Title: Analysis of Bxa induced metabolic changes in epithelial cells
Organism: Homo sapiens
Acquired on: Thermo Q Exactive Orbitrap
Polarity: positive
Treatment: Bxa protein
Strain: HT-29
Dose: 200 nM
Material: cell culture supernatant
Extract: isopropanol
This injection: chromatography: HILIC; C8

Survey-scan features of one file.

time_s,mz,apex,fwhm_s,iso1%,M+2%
111,359.218,8.4e4,3,20,-
111,230.154,6.3e4,2,-,-
111,247.154,4.8e4,3,-,-
111,454.989,2.8e4,5,-,-
111,331.176,2.4e4,4,-,-
111,261.022,2.4e4,3,-,-
111,448.234,2.1e4,3,-,-
111,266.232,2.1e4,2,-,-
111,251.128,2.1e4,6,-,-
112,348.202,6.7e4,4,15,-
112,307.248,3.9e4,2,-,-
112,228.123,2.7e4,3,-,-
112,88.765,2.0e4,4,-,-
112,141.091,4.3e4,15,-,-
112,283.118,3.0e4,8,-,-
112,377.046,1.8e5,6,17,-
112,291.253,1.5e5,2,14,-
112,308.280,1.3e5,2,15,-
112,169.086,7.2e4,4,-,-
112,400.306,6.1e4,2,-,-
112,227.128,4.2e4,5,-,-
112,255.123,4.0e4,3,-,-
112,151.096,3.5e4,4,-,-
112,376.306,2.9e4,2,-,-
112,139.075,2.6e4,16,-,-
112,263.222,1.8e4,2,-,-
113,336.326,1.7e5,2,21,-
113,221.138,1.3e5,2,11,15
113,304.176,8.4e4,2,11,-
113,495.992,7.1e4,6,-,-
113,225.149,4.5e4,3,-,-
113,238.165,3.7e4,2,-,-
113,269.138,3.2e4,4,-,-
113,731.102,3.2e4,5,50,-
113,406.244,3.1e4,2,-,-
113,338.218,2.7e4,3,-,-
113,87.044,2.5e4,2,-,-
113,250.201,2.0e4,1,-,-
113,306.155,1.9e4,7,-,-
113,279.180,1.4e5,2,13,-
113,123.080,1.4e5,13,-,-
113,480.281,1.4e5,3,24,-
113,583.255,6.2e4,2,25,-
113,296.207,5.9e4,2,-,-
113,291.217,5.0e4,2,-,-
113,205.143,4.9e4,2,-,-
113,115.075,4.8e4,16,-,-
113,345.202,4.4e4,2,-,-
113,208.097,3.7e4,2,-,-
113,287.149,3.2e4,2,-,-
113,155.107,2.9e4,5,-,-
113,295.154,2.8e4,2,-,-
113,157.122,2.7e4,2,-,-
113,165.091,2.7e4,12,-,-
113,292.176,2.6e4,5,-,-
113,582.248,2.5e4,1,-,-
113,179.107,2.5e4,16,-,-
113,382.244,2.5e4,2,-,-
113,393.020,2.4e4,6,-,-
113,277.238,2.4e4,2,-,-
113,251.164,2.0e4,3,-,-
113,297.170,1.9e4,17,-,-
113,200.201,1.8e4,2,-,-
113,353.117,1.8e5,2,14,-
113,394.353,1.4e5,2,17,-
113,235.190,7.9e4,2,-,-
113,408.369,4.7e4,2,-,-
113,401.229,4.5e4,2,-,-
113,365.223,4.3e4,2,-,-
113,211.133,3.9e4,14,-,-
113,377.327,3.4e4,2,-,-
113,267.159,3.4e4,3,-,-
113,280.212,3.1e4,3,-,-
113,370.332,3.0e4,2,-,-
113,390.072,2.9e4,2,-,-
113,222.170,2.8e4,2,-,-
113,222.113,2.5e4,2,-,-
113,296.259,2.4e4,1,-,-
113,301.090,2.3e4,2,-,-
113,197.117,2.2e4,4,-,-
113,394.244,2.2e4,2,-,-
113,350.218,2.1e4,3,-,-
113,303.180,1.9e4,2,-,-
114,263.121,9.3e4,2,-,-
114,309.127,8.8e4,2,-,-
114,310.223,8.6e4,2,-,-
114,214.180,8.1e4,2,-,-
114,363.311,7.4e4,2,-,-
114,211.169,6.2e4,2,-,-
114,524.307,6.0e4,3,29,-
114,258.207,5.9e4,2,-,-
114,452.395,5.8e4,2,-,-
114,267.123,5.8e4,3,-,-
114,321.160,5.7e4,2,-,-
114,256.227,5.3e4,2,-,-
114,193.159,5.2e4,2,-,-
114,252.181,4.9e4,2,-,-
114,253.144,4.8e4,3,-,-
114,351.207,4.4e4,2,-,-
114,127.015,3.9e4,1,-,-
114,289.165,3.7e4,2,-,-
114,271.154,3.5e4,5,-,-
114,279.094,3.4e4,2,-,-
114,212.165,3.4e4,2,-,-
114,194.081,3.1e4,2,-,-
114,368.265,2.8e4,2,-,-
114,315.134,2.7e4,3,-,-
114,195.088,2.6e4,3,-,-
114,230.175,2.6e4,3,-,-
114,488.359,2.4e4,2,-,-
114,207.138,2.4e4,3,-,-
114,198.053,2.4e4,1,-,-
114,198.149,2.4e4,1,-,-
114,209.117,2.3e4,3,-,-
114,437.374,2.3e4,2,-,-
114,245.138,2.3e4,4,-,-
114,272.222,2.3e4,2,-,-
114,254.212,2.2e4,2,-,-
114,302.269,2.2e4,2,-,-
114,568.333,2.2e4,2,-,-
114,232.191,2.1e4,1,-,-
114,285.133,2.0e4,4,-,-
114,249.112,1.9e4,3,-,-
114,187.096,1.8e4,4,-,-
114,424.364,1.8e5,2,22,-
114,468.390,1.7e5,2,19,-
114,512.416,1.7e5,2,27,-
114,178.086,1.5e5,2,10,-
114,242.212,1.4e5,2,-,-
114,155.047,1.4e5,2,-,-
114,353.048,1.3e5,2,17,-
114,556.442,1.2e5,5,31,-
114,496.421,1.0e5,2,25,-
114,540.448,1.0e5,2,26,-
114,200.164,9.4e4,2,-,-
114,584.474,9.3e4,2,35,-
114,257.136,9.1e4,1,-,-
114,181.026,6.3e4,2,-,-
114,98.984,6.2e4,2,-,-
114,201.233,6.0e4,2,-,-
114,217.107,6.0e4,4,-,-
114,628.500,5.3e4,6,43,-
114,173.201,5.1e4,2,-,-
114,306.264,3.9e4,2,-,-
114,184.170,3.9e4,2,-,-
114,444.333,3.3e4,2,-,-
114,175.148,3.1e4,3,-,-
114,399.028,3.1e4,2,-,-
114,128.107,2.7e4,2,-,-
114,352.306,2.5e4,2,-,-
114,301.119,2.4e4,2,-,-
114,218.154,2.4e4,1,-,-
114,360.061,2.1e4,2,-,-
114,232.170,2.1e4,1,-,-
114,128.143,3.0e4,2,-,-
114,100.112,2.4e4,4,-,-
114,315.179,2.1e4,3,-,-
115,637.306,3.7e4,2,35,-
115,369.352,2.5e4,12,-,-
115,283.175,1.8e4,15,-,-
116,163.133,1.3e5,13,-,-
116,196.067,2.0e4,10,-,-
116,89.060,1.9e4,13,-,-
116,166.097,3.5e4,20,-,-
116,224.186,3.1e4,16,-,-
117,614.484,2.0e5,5,34,7
117,600.469,1.4e5,4,36,7
117,188.958,1.3e5,2,-,-
117,672.526,5.2e4,4,35,-
117,260.165,3.4e4,10,-,-
117,147.931,1.8e5,2,-,-
117,658.511,1.7e5,4,36,7
117,149.931,1.7e5,2,-,-
117,190.957,9.9e4,2,-,-
117,229.141,5.0e4,9,-,-
117,73.065,2.9e4,12,-,-
117,131.107,5.7e4,11,-,-
117,392.316,3.4e4,11,-,-
117,208.162,3.3e4,15,-,-
118,158.027,1.2e5,7,6,-
118,339.049,5.4e4,10,-,-
118,337.052,3.2e4,9,-,-
118,212.074,2.6e4,7,-,-
118,644.495,9.8e4,6,39,8
118,141.000,3.4e4,6,-,-
118,558.052,1.9e4,10,-,-
118,702.537,7.2e4,6,-,-
118,366.549,3.9e4,10,-,-
118,312.547,2.8e4,9,-,-
118,716.552,2.4e4,4,55,-
119,358.332,1.3e5,10,-,-
119,710.072,4.8e4,12,-,-
119,417.556,2.8e4,9,-,-
119,392.052,2.6e4,10,-,-
119,316.285,2.5e4,13,23,-
119,551.062,1.2e5,10,-,-
119,605.064,7.2e4,13,44,-
119,658.067,4.3e4,13,18,106
119,419.553,4.0e4,10,-,-
119,688.521,4.0e4,11,43,-
119,286.274,3.9e4,10,20,-
119,234.041,2.8e4,11,-,-
119,746.563,2.6e4,11,46,-
119,549.065,2.3e4,9,-,-
119,344.228,2.0e4,18,-,-
119,290.003,2.0e4,15,-,-
119,608.060,1.9e4,10,-,-
119,664.058,1.8e4,12,-,-
119,553.059,1.7e5,10,-,-
119,554.058,1.7e5,10,52,38
119,393.051,1.6e5,11,-,-
119,550.064,9.4e4,10,-,-
119,365.551,4.7e4,10,-,-
119,364.552,4.5e4,10,-,-
119,418.554,4.1e4,9,-,-
119,703.540,2.7e4,7,-,-
119,363.554,2.5e4,9,-,-
119,604.066,2.0e4,9,-,-
119,716.026,1.9e4,10,-,-
120,501.055,1.3e5,12,-,-
120,289.041,1.0e5,11,-,-
120,359.335,3.2e4,10,-,-
120,550.629,2.5e4,8,39,-
120,367.548,2.4e4,9,-,-
120,718.023,2.1e4,20,-,-
120,71.037,2.1e4,11,-,-
120,194.070,2.0e4,10,-,-
120,499.058,1.8e5,12,-,-
120,391.054,1.7e5,12,-,-
120,181.038,8.4e4,11,-,-
120,289.293,5.0e4,12,10,-
120,609.058,4.3e4,12,-,-
120,88.064,2.7e4,11,-,-
120,79.008,2.7e4,12,-,-
120,341.045,2.6e4,10,-,-
120,311.549,2.4e4,10,-,-
120,473.554,2.2e4,11,-,-
120,79.008,1.9e4,12,-,-
120,732.547,1.9e4,9,45,-
120,79.452,1.8e4,11,-,-
120,342.045,2.0e5,11,-,-
120,714.066,1.2e5,11,-,-
120,503.052,6.4e4,11,-,-
120,495.064,4.6e4,12,-,-
120,344.042,4.5e4,10,-,-
120,79.229,3.1e4,12,-,-
120,472.556,2.8e4,10,-,-
120,79.451,2.4e4,12,-,-
120,79.230,2.3e4,12,-,-
120,611.055,1.9e4,13,-,-
121,497.061,1.4e5,12,8,-
121,707.076,1.2e5,12,-,-
121,232.044,5.8e4,11,-,-
121,230.047,4.3e4,11,-,-
121,397.045,2.2e4,12,-,-
121,553.558,1.9e4,10,-,-
121,444.057,1.7e5,12,25,-
121,450.048,4.5e4,12,-,-
121,656.070,2.5e4,15,-,-
122,607.061,7.9e4,12,-,-
122,389.057,6.2e4,11,-,-
122,471.557,2.8e4,9,-,-
122,395.048,8.0e4,11,-,-
122,442.060,5.9e4,12,-,-
123,603.067,3.5e4,13,-,-
123,505.049,2.4e4,10,-,-
123,662.061,3.5e4,12,-,-
124,420.551,2.5e4,10,-,-
125,74.096,3.8e4,12,-,-
126,367.133,1.8e4,6,-,-
128,407.016,2.9e4,10,-,-
128,262.144,1.9e4,8,-,-
130,163.133,1.0e5,61,-,-
130,174.128,2.0e4,26,-,-
130,244.118,2.2e4,10,-,-
130,359.218,4.0e4,9,19,-
130,195.076,2.5e4,8,-,-
132,246.134,2.4e4,12,-,-
132,124.087,6.8e4,30,-,-
133,394.353,5.8e4,7,-,-
133,275.049,2.0e4,8,-,-
133,400.254,1.9e4,10,-,-
133,235.133,3.1e4,25,-,-
133,363.311,3.0e4,3,-,-
133,408.369,2.5e4,7,-,-
134,380.337,6.8e4,5,20,-
134,345.202,3.6e4,6,-,-
134,399.251,8.6e4,59,-,-
134,217.107,7.7e4,3,11,-
134,444.332,3.5e4,2,34,-
134,335.106,3.3e4,10,-,-
134,669.205,2.4e4,13,40,-
134,158.154,2.4e4,11,-,-
135,452.395,7.2e4,4,21,-
135,235.118,4.1e4,3,-,-
135,280.118,3.9e4,11,18,-
135,256.227,3.5e4,2,-,-
135,409.180,2.6e4,10,30,-
135,211.169,6.9e4,2,-,-
135,193.159,6.4e4,2,-,-
135,258.207,4.9e4,2,-,-
135,263.121,3.6e4,2,-,-
135,175.148,3.3e4,2,-,-
135,128.107,2.8e4,2,-,-
135,272.222,2.8e4,2,-,-
135,315.134,2.2e4,3,-,-
135,250.178,2.1e4,2,-,-
135,184.170,2.0e4,3,-,-
135,242.212,1.6e5,2,13,-
135,273.254,7.0e4,2,-,-
135,232.170,2.0e4,1,-,-
135,383.095,2.0e4,1,-,-
135,532.932,1.9e4,3,-,-
135,534.929,1.8e4,2,-,-
136,353.117,1.7e5,6,17,-
136,214.180,1.3e5,2,11,-
136,191.128,4.8e4,3,-,-
136,289.249,4.2e4,2,-,-
136,550.162,3.0e4,2,-,-
136,576.536,2.7e4,5,36,-
136,115.075,2.7e4,3,-,-
136,495.992,2.5e4,3,33,-
136,573.238,2.2e4,3,-,-
136,319.129,2.1e4,3,-,-
136,393.202,2.0e4,9,-,-
136,212.165,7.2e4,2,11,-
136,231.072,6.8e4,3,-,-
136,731.102,5.6e4,2,35,-
136,73.065,5.4e4,3,-,-
136,230.175,5.1e4,2,-,-
136,279.094,4.3e4,2,-,-
136,393.020,3.4e4,3,-,-
136,301.119,3.3e4,2,-,-
136,218.154,3.2e4,2,-,-
136,400.122,2.8e4,3,-,-
136,183.138,2.7e4,2,-,-
136,424.364,1.8e5,5,-,-
136,131.107,9.8e4,3,9,-
136,224.186,6.4e4,3,12,-
136,188.067,4.3e4,3,-,-
136,252.217,2.9e4,3,-,-
136,156.040,2.1e4,4,-,-
136,753.084,1.9e4,12,55,-
137,229.141,3.9e4,4,-,-
137,159.065,2.7e4,5,-,-
137,186.149,2.8e4,11,-,-
137,548.504,7.8e4,15,-,-
137,285.133,5.1e4,6,-,-
137,425.367,4.1e4,5,-,-
138,105.033,1.9e5,6,6,-
138,198.149,4.4e4,3,-,-
138,216.159,2.1e4,3,-,-
138,118.065,7.0e4,9,10,-
138,323.106,3.6e4,14,-,-
138,252.087,2.5e4,10,-,-
139,399.028,4.2e4,23,26,-
139,102.055,2.1e4,5,-,-
139,178.107,2.1e4,4,-,-
139,200.089,1.9e4,5,-,-
140,355.053,2.6e4,8,-,-
140,172.133,1.8e5,6,9,-
140,109.101,3.2e4,5,-,-
140,549.508,3.1e4,15,-,-
140,196.060,2.4e4,9,-,-
140,296.128,2.1e4,10,-,-
141,155.107,3.8e4,7,-,-
141,488.359,2.1e4,7,-,-
141,173.117,2.0e4,7,-,-
141,355.077,2.4e4,5,-,-
142,232.118,2.0e4,24,-,-
142,266.102,1.8e4,18,-,-
144,400.233,1.6e5,7,21,-
144,387.156,2.1e4,6,-,-
144,239.139,6.4e4,5,-,-
145,91.054,1.5e5,8,6,-
145,273.168,5.7e4,9,12,-
145,170.118,4.1e4,7,-,-
145,215.125,3.5e4,9,-,-
145,120.081,2.4e4,12,-,-
147,355.077,2.5e4,9,-,-
149,416.228,2.6e4,6,25,-
150,247.108,3.2e4,12,-,-
151,176.071,1.4e5,14,-,-
151,663.454,5.6e4,46,47,-
151,680.481,4.9e4,47,48,-
151,355.052,2.3e4,7,-,-
152,380.164,9.2e4,8,19,-
152,340.106,1.8e4,12,-,-
152,468.390,8.3e4,15,-,-
152,643.226,3.7e4,21,37,-
153,179.128,9.1e4,13,-,-
153,337.102,1.9e4,12,-,-
154,117.091,4.8e4,13,-,-
155,295.048,4.6e4,13,-,-
155,120.044,1.1e5,14,8,-
155,469.393,2.4e4,14,-,-
155,355.053,2.1e4,6,21,-
155,151.006,5.7e4,13,-,-
155,130.050,4.2e4,12,-,-
156,355.052,2.4e4,7,19,-
